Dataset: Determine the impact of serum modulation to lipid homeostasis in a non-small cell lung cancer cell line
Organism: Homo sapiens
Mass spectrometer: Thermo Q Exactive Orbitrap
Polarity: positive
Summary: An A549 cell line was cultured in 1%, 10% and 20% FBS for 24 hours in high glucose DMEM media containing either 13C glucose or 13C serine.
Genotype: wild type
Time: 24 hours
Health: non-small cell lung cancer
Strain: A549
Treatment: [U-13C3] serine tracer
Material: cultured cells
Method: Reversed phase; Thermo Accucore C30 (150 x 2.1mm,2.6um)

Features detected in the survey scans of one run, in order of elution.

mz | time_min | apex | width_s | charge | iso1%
910.822 | 24.86 | 6.0e5 | 8 | - | -
896.775 | 24.86 | 2.0e5 | 9 | 1 | 32
968.807 | 24.86 | 8.3e4 | 5 | 1 | 77
975.911 | 24.86 | 8.2e4 | 6 | - | -
912.829 | 24.87 | 1.3e5 | 9 | - | -
619.615 | 24.88 | 5.1e5 | 7 | 1 | 40
946.873 | 24.88 | 9.7e4 | 6 | - | -
376.395 | 24.89 | 4.2e5 | 6 | 1 | 26
858.790 | 24.89 | 1.4e5 | 8 | - | -
322.185 | 24.89 | 8.8e4 | 605 | - | -
895.772 | 24.90 | 3.1e5 | 11 | - | -
650.586 | 24.90 | 9.3e4 | 5 | - | -
1316.198 | 24.91 | 1.7e5 | 5 | 1 | 104
889.762 | 24.91 | 1.6e5 | 7 | 1 | 61
624.570 | 24.91 | 1.4e5 | 7 | - | -
978.848 | 24.92 | 5.1e5 | 9 | - | -
859.795 | 24.92 | 7.9e4 | 8 | - | -
735.547 | 24.93 | 4.6e5 | 7 | 1 | 55
985.817 | 24.93 | 8.2e4 | 29 | 1 | 71
742.649 | 24.94 | 5.9e5 | 7 | 1 | 57
869.756 | 24.94 | 3.6e5 | 8 | 1 | 56
959.803 | 24.94 | 1.4e5 | 9 | 1 | 73
834.791 | 24.95 | 6.4e5 | 16 | 1 | 61
979.851 | 24.95 | 3.4e5 | 11 | - | -
839.746 | 24.95 | 1.7e5 | 13 | - | -
343.136 | 24.95 | 8.5e4 | 30 | - | -
453.238 | 24.95 | 8.1e4 | 14 | - | -
420.222 | 24.96 | 8.3e4 | 37 | - | -
563.541 | 24.99 | 8.7e4 | 13 | - | -
952.832 | 25.00 | 6.1e5 | 8 | - | -
936.837 | 25.00 | 2.1e5 | 11 | 1 | 60
813.730 | 25.02 | 2.0e5 | 12 | - | -
843.741 | 25.02 | 1.5e5 | 7 | 1 | 57
814.734 | 25.05 | 1.2e5 | 11 | - | -
535.510 | 25.07 | 1.2e5 | 13 | - | -
579.515 | 25.07 | 8.8e4 | 34 | - | -
910.822 | 25.08 | 4.3e5 | 8 | 1 | 64
787.715 | 25.08 | 1.1e5 | 6 | 1 | 45
509.492 | 25.09 | 9.9e4 | 8 | - | -
782.759 | 25.10 | 5.5e5 | 7 | 1 | 53
381.297 | 25.10 | 8.4e4 | 27 | - | -
1032.894 | 25.12 | 1.9e5 | 22 | - | -
253.195 | 25.12 | 7.9e4 | 41 | - | -
537.524 | 25.13 | 1.8e5 | 8 | - | -
908.806 | 25.13 | 1.3e5 | 6 | 1 | 68
968.863 | 25.13 | 9.4e4 | 17 | - | -
538.509 | 25.14 | 8.2e4 | 16 | - | -
1228.299 | 25.14 | 8.0e4 | 39 | - | -
796.739 | 25.16 | 8.0e4 | 18 | - | -
630.622 | 25.17 | 7.8e4 | 35 | - | -
935.803 | 25.18 | 5.2e5 | 11 | - | -
942.847 | 25.18 | 2.0e5 | 10 | 1 | 65
951.777 | 25.18 | 1.5e5 | 10 | 1 | 56
631.565 | 25.19 | 1.1e5 | 11 | - | -
958.875 | 25.20 | 2.1e5 | 23 | 1 | 70
1006.879 | 25.21 | 6.1e5 | 13 | 1 | 73
936.807 | 25.21 | 3.4e5 | 11 | 1 | 30
664.602 | 25.22 | 3.7e5 | 9 | 1 | 48
926.765 | 25.24 | 4.1e5 | 9 | - | -
934.869 | 25.24 | 1.7e5 | 10 | - | -
1043.881 | 25.26 | 1.7e5 | 9 | 1 | 61
956.863 | 25.27 | 5.5e5 | 27 | 1 | 73
927.766 | 25.27 | 1.4e5 | 9 | - | -
394.196 | 25.27 | 1.2e5 | 540 | - | -
945.858 | 25.27 | 9.4e4 | 7 | - | -
464.130 | 25.27 | 8.7e4 | 14 | - | -
644.493 | 25.27 | 7.8e4 | 68 | - | -
933.865 | 25.28 | 6.0e5 | 10 | - | -
549.416 | 25.28 | 9.4e4 | 24 | - | -
322.176 | 25.28 | 9.2e4 | 5 | - | -
603.534 | 25.29 | 1.6e5 | 9 | - | -
718.385 | 25.30 | 8.9e4 | 23 | - | -
848.805 | 25.31 | 1.1e5 | 11 | - | -
962.912 | 25.31 | 8.0e4 | 6 | - | -
695.572 | 25.32 | 4.5e5 | 7 | 1 | 56
908.851 | 25.32 | 2.5e5 | 12 | - | -
906.672 | 25.32 | 9.0e4 | 20 | - | -
587.311 | 25.32 | 8.9e4 | 102 | - | -
728.634 | 25.32 | 8.1e4 | 5 | - | -
631.193 | 25.32 | 8.0e4 | 38 | - | -
577.517 | 25.33 | 4.6e5 | 8 | 1 | 40
1012.909 | 25.33 | 1.7e5 | 7 | 1 | 71
711.547 | 25.33 | 1.1e5 | 6 | - | -
718.649 | 25.33 | 1.0e5 | 6 | 1 | 68
968.748 | 25.33 | 8.7e4 | 6 | - | -
530.311 | 25.34 | 9.7e4 | 811 | - | -
1073.306 | 25.34 | 8.1e4 | 13 | - | -
1017.865 | 25.35 | 3.0e5 | 8 | 1 | 71
607.456 | 25.35 | 8.8e4 | 5 | - | -
538.287 | 25.35 | 8.7e4 | 284 | - | -
760.463 | 25.35 | 8.5e4 | 381 | - | -
941.732 | 25.35 | 8.5e4 | 5 | - | -
896.295 | 25.35 | 8.3e4 | 32 | - | -
924.268 | 25.36 | 9.9e4 | 24 | - | -
491.374 | 25.36 | 9.1e4 | 37 | - | -
578.437 | 25.36 | 8.5e4 | 41 | - | -
936.837 | 25.37 | 4.9e5 | 8 | 1 | 72
984.274 | 25.37 | 8.7e4 | 41 | - | -
941.790 | 25.37 | 8.4e4 | 5 | - | -
426.306 | 25.37 | 8.0e4 | 23 | - | -
884.805 | 25.38 | 1.6e5 | 5 | 1 | 79
913.839 | 25.38 | 1.4e5 | 9 | - | -
992.853 | 25.38 | 9.9e4 | 9 | - | -
860.805 | 25.39 | 2.3e5 | 10 | 1 | 68
453.238 | 25.39 | 9.5e4 | 27 | - | -
551.503 | 25.40 | 4.0e5 | 6 | 1 | 35
892.540 | 25.40 | 8.6e4 | 40 | - | -
822.790 | 25.41 | 1.4e5 | 8 | 1 | 61
873.730 | 25.42 | 5.4e5 | 7 | 1 | 60
986.896 | 25.42 | 2.0e5 | 7 | 1 | 73
991.850 | 25.43 | 1.6e5 | 8 | - | -
915.777 | 25.44 | 2.7e5 | 7 | 1 | 63
886.821 | 25.44 | 2.3e5 | 9 | 1 | 60
721.591 | 25.45 | 1.3e5 | 7 | - | -
961.819 | 25.45 | 8.4e4 | 28 | - | -
685.435 | 25.46 | 8.5e4 | 18 | - | -
834.790 | 25.48 | 2.4e5 | 8 | 1 | 55
944.863 | 25.52 | 1.9e5 | 18 | 1 | 76
894.842 | 25.52 | 8.1e4 | 8 | - | -
747.604 | 25.56 | 2.3e5 | 6 | 1 | 54
808.776 | 25.56 | 9.2e4 | 8 | 1 | 57
1032.894 | 25.59 | 3.7e5 | 11 | 1 | 77
692.633 | 25.59 | 3.0e5 | 8 | - | -
697.589 | 25.59 | 8.4e4 | 5 | 1 | 53
693.637 | 25.63 | 1.6e5 | 7 | - | -
888.837 | 25.66 | 1.1e5 | 20 | - | -
1006.878 | 25.67 | 3.1e5 | 14 | 1 | 72
923.804 | 25.67 | 1.0e5 | 11 | 1 | 74
938.853 | 25.69 | 1.9e5 | 9 | 1 | 73
589.554 | 25.70 | 1.5e5 | 8 | 1 | 41
867.777 | 25.72 | 2.5e5 | 9 | 1 | 66
1008.893 | 25.72 | 2.4e5 | 15 | 1 | 66
912.837 | 25.73 | 4.4e5 | 8 | 1 | 76
897.788 | 25.73 | 1.1e5 | 11 | - | -
886.821 | 25.75 | 1.2e5 | 9 | 1 | 76
982.879 | 25.76 | 2.9e5 | 32 | 1 | 65
563.541 | 25.80 | 4.3e5 | 9 | 1 | 42
652.601 | 25.80 | 2.7e5 | 7 | 1 | 47
1277.258 | 25.80 | 1.6e5 | 5 | 1 | 94
866.817 | 25.81 | 6.1e5 | 8 | 1 | 66
841.761 | 25.81 | 5.5e5 | 9 | 1 | 54
857.735 | 25.81 | 9.7e4 | 11 | 1 | 81
675.678 | 25.81 | 9.2e4 | 6 | 1 | 62
1270.214 | 25.82 | 2.7e5 | 6 | 1 | 100
819.779 | 25.82 | 1.1e5 | 8 | - | -
871.771 | 25.82 | 8.3e4 | 6 | - | -
577.517 | 25.82 | 8.1e4 | 11 | - | -
645.557 | 25.84 | 3.5e5 | 8 | - | -
1263.170 | 25.84 | 2.2e5 | 6 | 1 | 84
668.635 | 25.84 | 8.3e4 | 4 | - | -
746.520 | 25.84 | 7.8e4 | 41 | - | -
980.863 | 25.85 | 1.3e5 | 9 | 1 | 76
865.838 | 25.85 | 7.8e4 | 14 | - | -
1034.909 | 25.87 | 1.8e5 | 17 | 1 | 76
646.560 | 25.87 | 1.5e5 | 8 | - | -
537.524 | 25.91 | 5.2e5 | 8 | 1 | 34
938.853 | 25.91 | 1.7e5 | 6 | 1 | 66
1289.185 | 25.91 | 1.2e5 | 6 | 1 | 107
694.650 | 25.91 | 1.2e5 | 6 | - | -
551.503 | 25.91 | 8.0e4 | 16 | - | -
671.573 | 25.92 | 4.4e5 | 7 | 1 | 43
815.746 | 25.92 | 4.2e5 | 8 | 1 | 60
1322.245 | 25.92 | 9.6e4 | 11 | 1 | 96
687.546 | 25.93 | 8.8e4 | 6 | - | -
1348.261 | 25.94 | 1.5e5 | 5 | 1 | 97
520.395 | 25.94 | 8.2e4 | 50 | - | -
1315.201 | 25.94 | 7.8e4 | 3 | - | -
963.834 | 25.95 | 1.9e5 | 15 | - | -
727.709 | 25.96 | 1.7e5 | 6 | 1 | 60
322.176 | 25.96 | 1.1e5 | 10 | - | -
1381.318 | 25.96 | 1.1e5 | 5 | 1 | 84
720.607 | 25.97 | 1.6e5 | 6 | - | -
1296.228 | 25.99 | 8.0e4 | 5 | - | -
960.887 | 26.00 | 3.2e5 | 15 | - | -
964.837 | 26.00 | 1.4e5 | 15 | - | -
697.588 | 26.00 | 9.8e4 | 14 | 1 | 65
692.633 | 26.02 | 5.3e5 | 15 | 1 | 52
1297.234 | 26.02 | 1.0e5 | 5 | - | -
961.893 | 26.03 | 1.3e5 | 15 | - | -
937.819 | 26.04 | 5.3e5 | 12 | 1 | 67
614.587 | 26.04 | 1.8e5 | 8 | 1 | 50
1060.925 | 26.04 | 1.4e5 | 11 | 1 | 77
575.257 | 26.04 | 8.0e4 | 49 | - | -
914.853 | 26.04 | 7.7e4 | 9 | - | -
753.725 | 26.05 | 1.1e5 | 6 | 1 | 65
746.622 | 26.06 | 8.5e4 | 5 | - | -
730.648 | 26.07 | 4.0e5 | 7 | 1 | 54
953.792 | 26.08 | 1.3e5 | 12 | 1 | 89
718.649 | 26.09 | 4.7e5 | 8 | 1 | 48
984.894 | 26.13 | 3.5e5 | 27 | 1 | 68
888.837 | 26.13 | 1.1e5 | 15 | 1 | 57
927.777 | 26.15 | 2.5e5 | 9 | 1 | 69
605.550 | 26.16 | 1.0e5 | 10 | - | -
579.534 | 26.22 | 1.8e5 | 9 | 1 | 41
607.566 | 26.23 | 1.3e5 | 10 | - | -
940.870 | 26.23 | 8.2e4 | 5 | - | -
744.665 | 26.25 | 3.4e5 | 13 | 1 | 52
901.761 | 26.26 | 2.2e5 | 7 | 1 | 65
566.572 | 26.26 | 8.4e4 | 128 | - | -
850.822 | 26.27 | 1.3e5 | 9 | 1 | 58
938.853 | 26.29 | 1.7e5 | 8 | 1 | 59
914.854 | 26.29 | 1.2e5 | 8 | 1 | 62
862.821 | 26.32 | 1.1e5 | 10 | 1 | 74
453.238 | 26.32 | 9.0e4 | 31 | - | -
659.573 | 26.32 | 8.3e4 | 6 | - | -
240.232 | 26.33 | 8.5e4 | 126 | - | -
654.618 | 26.34 | 4.8e5 | 8 | 1 | 46
1010.910 | 26.34 | 1.4e5 | 25 | - | -
824.805 | 26.36 | 8.5e4 | 8 | 1 | 66
1060.925 | 26.37 | 4.4e5 | 8 | 1 | 75
972.894 | 26.37 | 2.4e5 | 10 | 1 | 63
680.633 | 26.39 | 9.6e4 | 11 | - | -
789.852 | 26.40 | 1.4e5 | 7 | 1 | 52
946.879 | 26.41 | 4.0e5 | 9 | - | -
948.885 | 26.41 | 1.1e5 | 9 | - | -
1011.914 | 26.41 | 1.0e5 | 27 | - | -
836.806 | 26.41 | 9.6e4 | 6 | 1 | 62
610.595 | 26.41 | 8.6e4 | 483 | - | -
1036.924 | 26.42 | 1.5e5 | 11 | - | -
775.636 | 26.42 | 1.3e5 | 8 | 1 | 56
947.882 | 26.44 | 2.6e5 | 11 | - | -
578.437 | 26.49 | 7.9e4 | 16 | - | -
920.863 | 26.56 | 2.3e5 | 14 | 1 | 68
890.853 | 26.58 | 2.2e5 | 12 | 1 | 62
1034.909 | 26.63 | 3.3e5 | 12 | 1 | 77
894.848 | 26.67 | 1.8e5 | 12 | 1 | 71
591.571 | 26.67 | 1.4e5 | 8 | 1 | 42
1063.945 | 26.67 | 8.9e4 | 12 | - | -
869.793 | 26.68 | 3.1e5 | 8 | 1 | 62
1008.895 | 26.69 | 2.4e5 | 9 | 1 | 68
1037.927 | 26.72 | 9.5e4 | 12 | - | -
680.632 | 26.74 | 4.0e5 | 8 | - | -
991.865 | 26.74 | 2.1e5 | 13 | - | -
703.707 | 26.75 | 9.1e4 | 6 | - | -
1333.320 | 26.76 | 2.2e5 | 6 | 1 | 87
843.776 | 26.77 | 3.4e5 | 8 | 1 | 67
681.635 | 26.77 | 2.0e5 | 7 | - | -
1331.232 | 26.78 | 2.0e5 | 6 | 1 | 90
992.868 | 26.78 | 1.5e5 | 12 | 1 | 37
1132.313 | 26.79 | 8.4e4 | 219 | - | -
565.556 | 26.80 | 3.1e5 | 7 | 1 | 36
1324.188 | 26.81 | 3.5e5 | 6 | 1 | 114
689.562 | 26.81 | 1.7e5 | 8 | 1 | 41
981.825 | 26.81 | 8.1e4 | 12 | - | -
1333.238 | 26.82 | 1.0e5 | 5 | - | -
807.682 | 26.82 | 8.2e4 | 8 | - | -
696.665 | 26.83 | 2.8e5 | 9 | 1 | 51
1345.248 | 26.85 | 8.3e4 | 5 | 1 | 122
1014.934 | 26.85 | 8.2e4 | 17 | - | -
965.850 | 26.86 | 3.6e5 | 12 | 1 | 66
1088.956 | 26.86 | 1.2e5 | 9 | 1 | 83
694.649 | 26.88 | 3.9e5 | 9 | 1 | 56
910.257 | 26.92 | 8.9e4 | 61 | - | -
1012.925 | 26.93 | 2.3e5 | 17 | 1 | 67
720.664 | 26.94 | 2.0e5 | 7 | 1 | 48
939.834 | 26.96 | 2.3e5 | 18 | 1 | 68
1010.909 | 26.98 | 8.7e4 | 11 | 1 | 81
1038.939 | 27.01 | 9.4e4 | 34 | - | -
896.296 | 27.01 | 8.0e4 | 108 | - | -
594.160 | 27.02 | 1.8e5 | 626 | - | -
682.649 | 27.02 | 8.9e4 | 9 | - | -
648.576 | 27.03 | 1.8e5 | 9 | - | -
1293.217 | 27.03 | 1.2e5 | 7 | 1 | 108
747.684 | 27.04 | 9.5e4 | 7 | - | -
647.573 | 27.06 | 4.3e5 | 8 | - | -
1272.157 | 27.06 | 1.8e5 | 6 | 1 | 90
1063.943 | 27.06 | 1.3e5 | 20 | - | -
1295.229 | 27.06 | 8.0e4 | 7 | - | -
746.680 | 27.07 | 1.5e5 | 7 | - | -
670.651 | 27.07 | 7.9e4 | 6 | - | -
772.696 | 27.11 | 4.6e5 | 8 | 1 | 58
913.818 | 27.11 | 2.1e5 | 10 | 1 | 62
1000.926 | 27.16 | 2.2e5 | 11 | 1 | 66
817.884 | 27.20 | 1.1e5 | 7 | - | -
1065.956 | 27.20 | 8.2e4 | 5 | - | -
1064.954 | 27.23 | 8.2e4 | 14 | - | -
974.910 | 27.24 | 3.8e5 | 10 | 1 | 62
631.192 | 27.25 | 9.4e4 | 234 | - | -
565.353 | 27.25 | 8.0e4 | 5 | - | -
656.632 | 27.28 | 1.2e5 | 8 | 1 | 47
578.437 | 27.28 | 8.2e4 | 33 | - | -
453.238 | 27.29 | 7.8e4 | 27 | - | -
682.649 | 27.31 | 1.1e5 | 9 | 1 | 48
491.374 | 27.33 | 7.8e4 | 22 | - | -
798.711 | 27.36 | 1.5e5 | 8 | 1 | 69
229.001 | 27.37 | 8.4e4 | 159 | - | -
521.326 | 27.49 | 7.9e4 | 5 | - | -
1062.941 | 27.50 | 3.2e5 | 8 | 1 | 72
949.898 | 27.50 | 1.5e5 | 22 | - | -
948.894 | 27.53 | 2.2e5 | 22 | - | -
893.871 | 27.53 | 1.3e5 | 11 | - | -
892.869 | 27.56 | 1.9e5 | 12 | - | -
1036.925 | 27.57 | 3.3e5 | 8 | 1 | 86
324.201 | 27.57 | 2.3e5 | 992 | - | -
1020.900 | 27.57 | 1.0e5 | 11 | - | -
460.275 | 27.58 | 8.5e4 | 563 | - | -
521.326 | 27.58 | 8.0e4 | 2 | - | -
1019.896 | 27.60 | 1.8e5 | 8 | - | -
922.879 | 27.61 | 2.2e5 | 10 | 1 | 57
1017.953 | 27.61 | 9.1e4 | 13 | - | -
993.881 | 27.64 | 2.6e5 | 20 | - | -
995.886 | 27.64 | 8.7e4 | 8 | - | -
1009.854 | 27.64 | 8.6e4 | 15 | 1 | 66
866.853 | 27.66 | 4.9e5 | 7 | 1 | 69
994.884 | 27.66 | 2.1e5 | 10 | - | -
397.237 | 27.66 | 1.2e5 | 414 | - | -
1040.956 | 27.67 | 9.1e4 | 24 | 1 | 79
871.807 | 27.68 | 9.1e4 | 7 | - | -
1206.331 | 27.68 | 8.4e4 | 214 | - | -
447.116 | 27.73 | 7.7e4 | 94 | - | -
322.174 | 27.75 | 1.6e5 | 407 | - | -
491.374 | 27.76 | 8.4e4 | 22 | - | -
419.315 | 27.77 | 1.2e5 | 481 | - | -
1356.324 | 27.78 | 7.9e4 | 13 | - | -
464.212 | 27.79 | 5.4e5 | 970 | - | -
369.351 | 27.80 | 3.3e5 | 10 | 1 | 27
1064.956 | 27.80 | 1.3e5 | 8 | - | -
464.130 | 27.81 | 7.8e4 | 51 | - | -
613.163 | 27.82 | 7.9e4 | 175 | - | -
1065.959 | 27.83 | 1.0e5 | 8 | - | -
722.679 | 27.84 | 1.0e5 | 9 | - | -
701.621 | 27.84 | 8.7e4 | 7 | - | -
965.921 | 27.88 | 1.6e5 | 13 | - | -
1038.940 | 27.88 | 8.3e4 | 13 | 1 | 89
748.696 | 27.91 | 1.3e5 | 9 | 1 | 54
967.865 | 27.92 | 2.8e5 | 12 | 1 | 69
1090.972 | 27.95 | 1.1e5 | 6 | 1 | 82
983.838 | 27.96 | 7.7e4 | 13 | 1 | 72
774.712 | 27.98 | 1.3e5 | 9 | 1 | 69
301.058 | 27.99 | 7.8e4 | 420 | - | -
1064.956 | 28.03 | 1.1e5 | 6 | 1 | 84
941.850 | 28.04 | 1.6e5 | 10 | 1 | 78
800.728 | 28.06 | 1.0e5 | 8 | 1 | 60
1356.322 | 28.06 | 7.8e4 | 68 | - | -
470.259 | 28.08 | 1.3e5 | 920 | - | -
675.604 | 28.09 | 1.0e5 | 8 | 1 | 51
670.649 | 28.12 | 4.0e5 | 8 | 1 | 47
369.351 | 28.12 | 3.5e5 | 9 | 1 | 32
438.306 | 28.12 | 8.7e4 | 526 | - | -
520.395 | 28.13 | 8.0e4 | 44 | - | -
303.143 | 28.23 | 3.5e5 | 924 | - | -
1002.941 | 28.29 | 2.1e5 | 22 | 1 | 72
920.900 | 28.33 | 7.8e4 | 15 | 1 | 71
1066.972 | 28.34 | 8.0e4 | 8 | 1 | 64
976.926 | 28.38 | 3.6e5 | 9 | 1 | 71
1042.972 | 28.38 | 2.0e5 | 13 | 1 | 85
322.176 | 28.39 | 1.1e5 | 9 | - | -
984.274 | 28.39 | 7.8e4 | 144 | - | -
621.598 | 28.44 | 9.2e4 | 370 | - | -
950.910 | 28.48 | 2.5e5 | 10 | 1 | 63
464.130 | 28.48 | 8.0e4 | 77 | - | -
491.374 | 28.60 | 8.6e4 | 20 | - | -
894.885 | 28.60 | 8.3e4 | 9 | 1 | 78
750.712 | 28.62 | 8.5e4 | 6 | - | -
1021.912 | 28.71 | 1.2e5 | 10 | 1 | 91
995.896 | 28.78 | 3.1e5 | 9 | 1 | 73
226.042 | 28.78 | 9.1e4 | 524 | - | -
724.696 | 28.81 | 2.5e5 | 9 | 1 | 60
369.351 | 28.82 | 1.3e5 | 9 | 1 | 40
1011.870 | 28.82 | 7.8e4 | 10 | 1 | 94
776.727 | 28.85 | 1.6e5 | 9 | 1 | 59
969.881 | 28.92 | 2.4e5 | 7 | 1 | 70
313.273 | 28.93 | 8.5e4 | 437 | - | -
371.162 | 29.04 | 1.5e5 | 563 | - | -
358.367 | 29.04 | 1.2e5 | 397 | - | -
836.842 | 29.04 | 8.0e4 | 10 | - | -
299.200 | 29.05 | 2.0e5 | 565 | - | -
1280.350 | 29.05 | 9.3e4 | 344 | - | -
578.437 | 29.05 | 8.2e4 | 59 | - | -
543.339 | 29.09 | 8.2e4 | 54 | - | -
630.331 | 29.12 | 1.6e5 | 167 | - | -
299.164 | 29.12 | 1.1e5 | 487 | - | -
255.174 | 29.15 | 8.3e4 | 410 | - | -
357.146 | 29.16 | 1.3e5 | 585 | - | -
948.930 | 29.16 | 8.1e4 | 14 | - | -
390.110 | 29.17 | 9.2e4 | 367 | - | -
303.195 | 29.18 | 9.2e4 | 560 | - | -
516.292 | 29.20 | 9.7e4 | 51 | - | -
587.366 | 29.20 | 7.9e4 | 15 | - | -
1004.957 | 29.21 | 1.9e5 | 9 | - | -
1005.960 | 29.24 | 1.3e5 | 11 | - | -
788.573 | 29.24 | 8.7e4 | 523 | - | -
327.159 | 29.24 | 7.8e4 | 399 | - | -
1164.286 | 29.25 | 1.1e5 | 338 | - | -
682.486 | 29.25 | 9.8e4 | 538 | - | -
613.162 | 29.26 | 8.1e4 | 76 | - | -
1378.325 | 29.28 | 1.3e5 | 104 | - | -
269.153 | 29.29 | 1.4e5 | 640 | - | -
566.572 | 29.29 | 8.7e4 | 325 | - | -
602.589 | 29.30 | 1.3e5 | 392 | - | -
313.179 | 29.30 | 1.1e5 | 542 | - | -
336.325 | 29.30 | 8.9e4 | 483 | - | -
283.169 | 29.31 | 1.1e5 | 566 | - | -
510.478 | 29.32 | 1.2e5 | 408 | - | -
425.310 | 29.32 | 9.7e4 | 684 | - | -
299.061 | 29.33 | 5.3e5 | 930 | - | -
520.395 | 29.33 | 7.9e4 | 69 | - | -
979.945 | 29.35 | 9.7e4 | 9 | - | -
339.345 | 29.40 | 6.0e5 | 597 | 1 | 13
978.940 | 29.40 | 1.2e5 | 10 | - | -
